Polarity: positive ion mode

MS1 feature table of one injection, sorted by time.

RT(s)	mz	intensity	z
840	241.887	3.7e1	-
840	313.905	2.2e1	-
840	649.429	1.6e1	-
841	141.000	4.2e1	-
841	633.428	3.6e1	-
841	100.013	1.7e1	-
841	186.982	5.0e1	-
842	550.391	4.1e1	-
843	614.490	1.9e1	-
843	337.278	5.8e1	-
843	519.049	2.7e1	-
843	448.126	2.4e1	-
843	145.959	2.2e1	-
844	486.124	5.6e1	-
844	508.188	3.8e1	-
844	464.136	3.4e1	-
844	430.101	2.7e1	-
844	494.176	7.0e1	1
844	373.101	3.0e1	-
844	496.188	2.7e1	-
844	298.087	2.4e1	-
845	447.125	6.8e1	-
845	223.069	4.9e1	-
845	429.090	3.5e1	-
845	487.107	2.7e1	1
845	281.061	2.4e1	-
845	517.055	2.1e1	-
845	299.085	1.8e1	-
845	259.030	1.6e1	-
845	297.091	6.9e1	-
845	372.104	3.8e1	-
845	115.969	2.7e1	-
845	100.012	2.3e1	-
845	465.141	2.2e1	-
845	245.234	2.1e1	-
845	142.993	1.8e1	-
847	452.395	1.8e1	-
848	352.329	6.1e1	-
848	223.997	4.3e1	-
848	195.144	1.8e1	-
848	225.050	1.7e1	-
849	332.155	6.0e1	-
849	261.226	5.8e1	-
849	332.150	5.7e1	-
849	702.544	2.0e1	-
849	109.102	1.9e1	-
850	610.369	5.0e1	-
850	617.432	3.5e1	-
850	241.893	2.3e1	-
850	433.084	1.7e1	-
851	235.172	2.5e1	-
851	570.464	1.7e1	-
851	284.917	1.6e1	-
851	154.989	1.6e1	-
852	736.454	4.2e1	-
852	1045.626	4.1e1	-
852	817.405	2.0e1	-
852	182.972	5.4e1	-
852	483.278	4.2e1	-
852	754.500	2.6e1	-
852	867.328	2.3e1	-
853	749.432	6.5e1	1
853	269.093	6.3e1	-
853	769.400	3.1e1	-
853	115.966	2.2e1	-
853	1096.661	2.2e1	-
853	158.964	2.1e1	-
853	725.423	1.9e1	-
853	738.934	7.1e1	-
853	273.088	5.7e1	-
853	336.270	5.6e1	-
853	815.402	4.9e1	-
853	386.195	4.4e1	-
853	707.408	4.2e1	-
853	741.923	3.4e1	-
853	848.322	1.8e1	-
853	720.464	1.8e1	-
853	803.360	1.8e1	-
854	1095.174	4.3e1	2
854	489.361	3.3e1	-
854	654.286	1.7e1	-
854	868.321	1.7e1	-
854	764.395	5.7e1	-
854	1095.656	4.6e1	2
854	487.357	3.2e1	-
854	1094.168	2.5e1	-
854	542.191	1.8e1	-
854	767.894	1.6e1	-
855	798.545	3.7e1	1
855	651.421	2.6e1	-
855	1249.669	6.7e1	1
855	627.343	6.4e1	-
855	1247.653	3.5e1	-
855	808.405	2.6e1	-
855	587.349	2.5e1	-
855	253.183	2.0e1	-
855	1008.524	1.6e1	-
856	1193.752	7.2e1	1
856	541.198	5.3e1	-
856	769.395	3.7e1	-
856	750.444	3.6e1	-
856	513.401	3.3e1	-
856	731.486	3.1e1	-
856	534.419	2.3e1	-
856	1444.904	2.2e1	-
856	382.697	1.8e1	-
856	561.338	7.0e1	1
856	624.328	6.8e1	2
856	141.961	3.6e1	-
856	513.394	3.0e1	-
856	662.421	1.8e1	-
857	730.499	5.9e1	-
857	540.201	4.5e1	-
857	312.265	4.4e1	-
857	141.001	3.5e1	-
857	598.407	3.2e1	-
857	760.387	2.8e1	-
857	627.823	1.7e1	-
857	245.230	5.9e1	1
857	583.424	4.5e1	-
857	317.216	3.3e1	-
857	987.532	2.6e1	-
857	631.404	2.4e1	-
857	365.254	2.0e1	-
857	413.204	1.8e1	-
858	894.461	3.7e1	-
858	895.461	3.7e1	-
858	561.843	3.3e1	-
858	243.890	2.3e1	-
858	565.410	2.3e1	-
858	313.910	2.1e1	-
858	365.244	2.0e1	-
858	655.422	1.6e1	-
858	573.399	6.6e1	-
858	581.405	6.0e1	1
858	158.968	2.6e1	-
858	233.159	2.4e1	-
858	401.284	1.7e1	-
859	598.414	3.9e1	-
859	574.410	3.3e1	-
859	542.206	2.4e1	-
859	167.110	2.3e1	-
859	526.436	1.8e1	-
859	407.275	1.6e1	-
860	580.203	2.3e1	-
860	449.258	4.8e1	-
861	241.888	2.9e1	-
861	484.284	2.2e1	-
861	142.997	1.6e1	-
862	1022.461	3.3e1	-
862	512.235	2.8e1	-
862	223.993	4.3e1	-
862	758.524	2.2e1	-
863	639.126	3.7e1	-
863	702.521	2.2e1	-
863	184.990	7.3e1	-
863	141.962	4.9e1	-
863	433.235	3.1e1	-
863	503.226	2.1e1	-
863	1018.483	1.9e1	-
863	758.501	1.7e1	-
864	269.098	6.9e1	2
864	633.436	2.3e1	-
864	543.190	2.2e1	-
864	443.343	1.7e1	-
864	300.979	2.7e1	-
864	165.991	1.9e1	-
864	145.958	1.8e1	-
864	680.141	1.6e1	-
865	1019.455	4.4e1	-
865	271.594	2.0e1	-
865	449.265	4.9e1	-
865	502.728	2.7e1	-
865	781.330	2.1e1	-
866	182.967	5.7e1	-
866	112.519	3.6e1	-
866	512.227	3.2e1	-
866	539.699	2.9e1	-
866	787.521	2.2e1	-
866	966.546	6.3e1	-
866	536.193	5.1e1	-
866	100.012	2.1e1	-
866	780.321	1.9e1	-
867	578.201	6.8e1	-
867	501.229	2.0e1	-
867	617.434	3.2e1	-
867	779.335	2.2e1	-
867	289.617	1.8e1	-
867	787.507	1.7e1	-
868	467.272	7.1e1	-
868	537.693	2.2e1	-
868	512.734	1.8e1	-
868	966.553	7.1e1	-
868	511.232	5.9e1	2
868	542.196	3.9e1	-
868	291.615	3.8e1	-
868	501.221	2.6e1	-
868	304.972	1.9e1	-
869	506.262	5.6e1	-
869	502.225	5.4e1	-
